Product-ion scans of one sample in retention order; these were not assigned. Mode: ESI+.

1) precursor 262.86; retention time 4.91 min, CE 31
mz_array: [178.21,197.98,199.17,200.96,215.98,217.15,219.15,229.98,231.10,234.23,235.14,244.28,245.17,247.85,248.90,263.15]
intensity_array: [3.1,4.4,3.6,4.1,3.1,7.1,6.0,100.0,37.7,3.4,4.8,14.5,16.9,32.3,7.1,9.6]

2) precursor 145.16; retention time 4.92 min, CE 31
mz_array: [85.12,86.18,99.16,103.18,127.06]
intensity_array: [100.0,6.3,3.3,5.3,55.1]

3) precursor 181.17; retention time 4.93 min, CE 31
mz_array: [132.31,133.17,134.13,135.12,149.00,162.06,163.10]
intensity_array: [4.7,61.0,100.0,24.2,7.8,3.9,6.3]

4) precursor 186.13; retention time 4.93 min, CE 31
mz_array: [110.08,111.20,123.19,125.18,126.09,138.41,139.15,140.10,141.08,143.04,145.21,149.11,153.04,154.08,155.03,157.07,158.15,159.13,167.08,168.09,169.01,170.09]
intensity_array: [64.5,6.3,4.7,3.3,10.9,4.3,14.9,6.9,3.5,5.9,3.3,6.2,15.2,6.1,3.8,10.3,3.4,4.9,100.0,27.9,23.4,3.3]

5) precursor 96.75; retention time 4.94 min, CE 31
mz_array: [55.13,68.15,69.22,79.07,80.12,97.06]
intensity_array: [100.0,32.3,61.8,99.9,10.2,15.3]

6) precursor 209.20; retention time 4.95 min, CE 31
mz_array: [194.13,195.20,209.18]
intensity_array: [100.0,12.3,75.3]

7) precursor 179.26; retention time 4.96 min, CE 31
mz_array: [67.18,69.13,81.11,83.19,93.19,95.10,96.20,105.20,107.13,109.09,110.12,111.18,119.10,121.14,123.02,132.05,133.07,134.11,135.10,137.20,151.13,161.10,162.15,179.18]
intensity_array: [3.7,8.7,18.8,8.6,3.4,58.0,4.2,17.5,3.3,100.0,5.5,3.6,30.3,16.8,37.1,3.9,16.4,4.9,17.0,11.6,3.3,32.3,5.0,4.0]

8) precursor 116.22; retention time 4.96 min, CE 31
mz_array: [70.08,84.05]
intensity_array: [100.0,10.6]

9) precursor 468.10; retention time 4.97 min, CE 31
mz_array: [323.30,325.73,346.67,383.27,384.12,393.17,397.65,405.14,406.46,408.07,411.07,421.15,422.22,423.03,424.33,425.37,435.19,436.22,437.17,439.34,449.13,450.36,451.14,451.99,452.84,455.05,458.62,468.23]
intensity_array: [4.0,3.7,3.6,18.9,3.6,16.6,4.7,3.4,4.0,6.8,3.8,11.9,4.5,6.6,6.7,4.8,17.0,7.8,8.5,4.9,16.6,25.8,100.0,5.7,3.9,4.4,10.5,3.5]

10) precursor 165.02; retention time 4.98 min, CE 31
mz_array: [132.09,132.98]
intensity_array: [6.0,100.0]

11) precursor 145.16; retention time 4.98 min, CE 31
mz_array: [85.10,86.11,99.17,103.19,127.06]
intensity_array: [100.0,5.2,3.3,4.7,48.8]

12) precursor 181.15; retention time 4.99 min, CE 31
mz_array: [132.27,133.16,134.16,135.11,149.00,162.04,163.11]
intensity_array: [4.8,61.8,100.0,23.6,8.5,4.9,6.7]

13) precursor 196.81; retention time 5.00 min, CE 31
mz_array: [95.10,109.14,123.21,135.14,137.15,138.14,139.11,141.16,150.11,151.15,152.03,153.13,154.07,155.16,161.18,163.97,165.07,167.02,168.08,169.12,178.18,179.15,180.19]
intensity_array: [5.0,4.3,4.7,3.9,18.3,7.0,3.0,7.4,6.8,39.6,4.0,7.3,29.6,5.9,8.7,31.5,9.1,7.8,6.1,7.9,34.4,100.0,4.1]

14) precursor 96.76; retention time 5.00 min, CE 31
mz_array: [55.03,56.31,67.14,68.43,69.25,79.20,81.09,96.96]
intensity_array: [100.0,3.7,3.5,4.3,35.3,9.3,3.9,13.7]

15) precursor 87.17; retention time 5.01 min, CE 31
mz_array: [55.13,57.19,69.19]
intensity_array: [62.8,9.0,100.0]

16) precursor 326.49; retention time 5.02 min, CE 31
mz_array: [184.28,186.25,187.37,250.23,250.97,279.09,281.08,307.26,308.26,309.12,326.40]
intensity_array: [1.3,31.3,3.2,1.0,1.8,1.3,1.5,1.3,1.4,2.2,100.0]

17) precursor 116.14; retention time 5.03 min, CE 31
mz_array: [70.10,84.01]
intensity_array: [100.0,11.0]

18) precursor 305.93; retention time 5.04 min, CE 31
mz_array: [144.94,216.63,231.20,234.65,245.13,249.30,259.22,260.11,260.95,263.10,269.30,271.03,272.98,274.94,277.02,278.94,287.15,288.21,288.93,290.98]
intensity_array: [8.0,6.2,3.7,4.0,4.8,4.6,10.1,3.1,6.7,7.5,3.1,18.1,12.3,10.3,5.8,5.2,30.1,15.3,100.0,4.9]

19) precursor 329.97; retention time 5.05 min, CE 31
mz_array: [283.05,295.09,311.16,312.34]
intensity_array: [3.5,100.0,3.9,3.8]

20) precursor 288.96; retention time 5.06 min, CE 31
mz_array: [118.09,144.15,145.05,164.21,176.98,178.01,215.13,217.14,225.09,226.04,228.15,229.36,231.17,242.07,243.05,244.08,245.09,246.10,253.17,256.82,258.35,259.17,260.15,261.04,270.20,271.18,272.18,274.96]
intensity_array: [9.5,14.6,29.2,4.1,5.1,4.1,5.0,4.8,4.4,12.4,4.5,6.6,6.7,9.7,28.1,5.7,14.4,8.0,9.4,51.3,6.2,9.5,6.2,12.4,100.0,77.8,6.9,10.0]

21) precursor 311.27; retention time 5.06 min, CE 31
mz_array: [167.12,172.14,174.65,209.26,211.12,217.14,219.18,223.02,239.91,247.03,251.22,264.14,265.25,266.18,267.07,268.19,269.22,270.29,275.37,278.52,279.18,280.14,280.86,289.16,292.94,302.03,302.89,311.15]
intensity_array: [18.6,5.5,4.9,4.2,5.9,4.6,5.2,4.6,4.1,4.3,4.1,9.2,7.9,11.8,9.3,5.2,6.2,6.1,6.7,42.8,39.8,11.5,9.4,8.9,100.0,8.6,4.4,76.9]

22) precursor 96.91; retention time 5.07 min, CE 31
mz_array: [55.11,57.03,69.14,78.05,79.10]
intensity_array: [54.5,23.9,100.0,20.4,50.1]

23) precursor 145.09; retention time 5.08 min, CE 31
mz_array: [73.17,85.11,86.15,99.09,103.12,127.14]
intensity_array: [5.9,100.0,7.1,3.9,4.5,54.9]

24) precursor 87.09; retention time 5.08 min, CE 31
mz_array: [55.11,57.17,69.16]
intensity_array: [100.0,7.8,84.7]

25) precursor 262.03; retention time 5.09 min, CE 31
mz_array: [118.87,149.03,161.23,175.19,178.22,187.14,189.10,191.18,201.03,203.07,205.16,215.09,216.00,217.05,218.26,219.14,229.03,229.96,230.91,233.12,234.05,235.15,243.09,244.14,245.09,247.02,248.03,262.25]
intensity_array: [11.5,13.8,15.1,11.8,13.4,13.5,12.7,18.4,20.8,19.8,31.0,30.5,14.1,43.1,12.9,42.7,48.2,68.8,25.0,50.1,22.9,20.0,100.0,51.9,40.5,15.4,25.6,38.7]

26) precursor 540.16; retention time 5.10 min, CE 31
mz_array: [282.29,292.53,307.63,329.97,364.70,386.45,393.79,408.09,431.73,478.55,479.34,493.29,495.08,496.08,497.81,503.61,505.10,507.29,508.40,509.45,512.41,519.09,521.20,522.16,523.09,526.70,527.85,531.55]
intensity_array: [12.6,10.7,10.9,10.8,15.0,11.9,18.9,20.5,10.1,10.5,9.8,28.4,25.4,16.9,11.0,22.5,11.1,40.6,29.3,33.3,12.6,13.4,72.9,39.0,100.0,24.3,14.5,11.4]

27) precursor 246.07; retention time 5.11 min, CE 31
mz_array: [84.14,156.19,157.25,171.24,186.30,189.17,199.15,200.08,201.13,202.35,203.19,209.25,213.09,214.09,215.06,216.45,217.13,218.08,219.07,227.09,228.26,229.21,230.18,231.17,232.39,246.17]
intensity_array: [4.2,7.7,3.8,3.5,3.3,4.4,21.7,8.7,12.4,5.8,11.0,3.1,21.1,5.7,11.0,3.3,10.2,4.3,4.0,71.4,49.5,100.0,3.0,3.7,3.0,3.0]

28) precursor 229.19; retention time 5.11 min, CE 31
mz_array: [109.18,154.29,155.10,172.50,173.12]
intensity_array: [4.4,24.7,100.0,3.1,7.9]

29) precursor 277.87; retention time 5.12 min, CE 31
mz_array: [161.14,177.22,179.22,201.16,203.18,217.22,218.18,219.14,220.18,221.15,231.13,232.17,233.08,234.32,235.27,236.12,241.17,242.19,244.93,245.96,247.09,249.04,250.07,251.02,259.13,260.06,261.12,263.00]
intensity_array: [7.4,6.6,5.6,54.5,7.2,11.9,7.1,37.2,8.3,20.1,20.1,7.6,9.3,8.8,52.9,6.5,43.1,7.2,45.5,9.6,11.5,15.5,10.0,7.0,100.0,52.1,10.2,6.6]

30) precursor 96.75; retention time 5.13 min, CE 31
mz_array: [55.23,69.16,79.09,80.15]
intensity_array: [73.6,100.0,19.8,7.2]

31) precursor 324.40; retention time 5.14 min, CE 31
mz_array: [100.06,113.12,128.26,207.19,218.24,220.27,221.25,235.21,239.16,243.28,244.23,245.24,250.30,258.28,259.28,260.43,261.28,262.30,278.31,280.35,286.40,287.31,288.35,304.60,305.35,306.30,307.33]
intensity_array: [33.2,8.1,3.6,4.7,3.6,4.0,9.5,6.0,5.9,4.1,7.6,3.1,4.0,4.6,3.7,3.1,5.6,6.6,3.3,8.6,7.4,18.9,15.8,5.2,27.0,100.0,9.9]

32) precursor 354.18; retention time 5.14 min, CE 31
mz_array: [103.11,174.28,174.97,335.99,336.74]
intensity_array: [77.8,13.6,100.0,8.7,25.1]

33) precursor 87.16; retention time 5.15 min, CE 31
mz_array: [55.15,57.15,69.17]
intensity_array: [100.0,9.7,81.0]

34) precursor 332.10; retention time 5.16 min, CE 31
mz_array: [297.10,299.12,313.22,314.22,315.05]
intensity_array: [100.0,4.6,6.1,4.2,8.9]

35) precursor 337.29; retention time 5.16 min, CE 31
mz_array: [127.13,164.92,197.07,237.24,242.28,245.43,259.11,261.90,263.14,264.30,265.93,273.19,277.06,286.63,292.26,293.09,301.22,302.16,304.93,306.03,307.53,308.34,319.10,320.17,322.36,323.15,327.59,337.13]
intensity_array: [15.1,4.8,29.5,6.0,4.9,5.6,4.4,4.2,50.3,16.7,4.9,5.6,11.3,5.1,5.0,13.8,10.0,4.9,51.5,4.9,7.9,5.0,100.0,8.9,8.2,4.2,5.3,13.3]

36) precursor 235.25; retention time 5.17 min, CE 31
mz_array: [179.09,180.13]
intensity_array: [100.0,9.7]

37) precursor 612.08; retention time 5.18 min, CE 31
mz_array: [214.58,350.43,355.09,356.17,357.17,358.65,390.29,429.74,430.75,501.46,555.41,565.28,566.40,574.93,577.23,578.33,579.25,581.36,582.51,591.13,592.31,593.22,594.37,595.36,596.65,599.56,600.33,601.42]
intensity_array: [10.6,10.3,28.1,28.4,13.8,13.1,9.7,11.7,11.6,12.2,9.4,32.1,16.4,12.4,10.5,9.7,26.8,19.4,16.0,12.0,21.6,100.0,34.5,22.9,16.1,14.5,9.9,12.1]

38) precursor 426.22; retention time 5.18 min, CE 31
mz_array: [355.26,373.14,390.85]
intensity_array: [18.6,100.0,14.7]

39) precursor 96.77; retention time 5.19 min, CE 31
mz_array: [55.12,69.24,79.12]
intensity_array: [68.8,100.0,31.5]

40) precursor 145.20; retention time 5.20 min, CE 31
mz_array: [85.10,86.12,99.08,103.04,127.06]
intensity_array: [100.0,6.5,3.2,5.1,51.9]

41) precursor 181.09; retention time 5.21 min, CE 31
mz_array: [116.07,132.29,133.17,134.12,135.17,162.11,163.08]
intensity_array: [11.6,5.9,69.4,100.0,23.4,5.1,8.5]

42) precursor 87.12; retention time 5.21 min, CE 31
mz_array: [55.16,57.19,69.17]
intensity_array: [100.0,10.0,86.5]

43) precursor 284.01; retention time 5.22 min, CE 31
mz_array: [135.23,149.19,177.09,181.22,191.09,193.21,209.25,219.26,223.11,224.19,225.23,226.79,237.01,238.12,239.08,241.06,247.27,248.41,249.21,251.07,252.07,253.19,254.91,256.06,257.00,265.21,266.05,267.09]
intensity_array: [5.3,6.0,4.7,6.2,5.9,5.3,8.2,4.8,6.5,10.5,7.0,4.4,14.1,4.7,10.5,5.7,14.0,5.6,33.0,41.9,18.3,9.2,10.1,5.3,6.4,100.0,32.5,46.4]

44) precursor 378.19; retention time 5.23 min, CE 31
mz_array: [144.95,216.62,288.88,360.28,360.96]
intensity_array: [30.5,19.4,39.8,12.7,100.0]

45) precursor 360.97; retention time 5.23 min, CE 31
mz_array: [143.12,175.06,216.51,268.66,269.37,271.16,271.85,280.06,287.74,288.38,300.42,304.17,315.13,317.09,317.96,318.99,329.20,330.15,331.31,332.95,340.03,341.93,343.19,345.27,346.90,352.68,355.96,361.20]
intensity_array: [6.6,7.9,9.9,6.1,6.5,31.2,6.7,7.1,8.6,7.1,9.3,11.1,32.7,7.3,16.4,7.9,10.2,9.7,8.8,20.2,7.3,8.1,48.4,18.8,6.0,17.3,6.5,100.0]

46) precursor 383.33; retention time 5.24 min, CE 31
mz_array: [148.01,189.10,198.46,202.29,207.03,235.88,236.90,291.76,297.40,300.99,308.60,309.33,314.86,319.07,322.81,323.63,326.94,338.03,339.44,340.57,341.86,345.52,347.24,351.06,364.49,365.19,369.07,383.34]
intensity_array: [4.8,11.0,8.0,18.1,5.5,5.4,28.4,12.1,12.0,13.7,9.6,9.9,6.8,11.1,6.5,8.0,54.3,7.3,7.4,7.9,6.0,6.2,45.1,20.9,37.2,32.4,11.1,100.0]

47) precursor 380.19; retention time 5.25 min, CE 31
mz_array: [144.98,146.10,216.71,217.70,289.10,289.99,361.42,362.04,363.01]
intensity_array: [13.3,6.9,8.4,9.1,13.2,24.1,25.0,100.0,7.5]

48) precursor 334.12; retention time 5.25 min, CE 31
mz_array: [209.06,222.32,226.67,249.08,255.19,258.76,262.64,272.94,275.23,277.20,279.16,287.14,288.08,289.40,291.29,298.63,299.27,301.07,303.05,304.01,304.99,314.04,315.09,316.23,317.28,320.86,329.05,334.38]
intensity_array: [11.9,6.5,10.7,8.2,6.3,7.9,14.5,8.4,10.1,26.6,11.0,15.7,6.2,10.7,16.8,28.1,100.0,33.0,62.2,9.1,28.7,15.5,34.4,21.9,42.9,7.4,7.4,11.9]

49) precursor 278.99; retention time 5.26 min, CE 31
mz_array: [149.07,204.83]
intensity_array: [23.8,100.0]

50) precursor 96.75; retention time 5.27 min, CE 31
mz_array: [55.08,57.26,69.07,78.92]
intensity_array: [100.0,6.6,79.8,12.8]

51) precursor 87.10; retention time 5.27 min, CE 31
mz_array: [55.11,57.20,69.13]
intensity_array: [100.0,8.9,68.8]

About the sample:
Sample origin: Rattus norvegicus
MS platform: Thermo Q Exactive Orbitrap
Material: brain tissue
Method: positive mode, reversed phase C18-PFP
This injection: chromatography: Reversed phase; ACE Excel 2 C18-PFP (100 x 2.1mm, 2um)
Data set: Cocaine administration and withdrawal
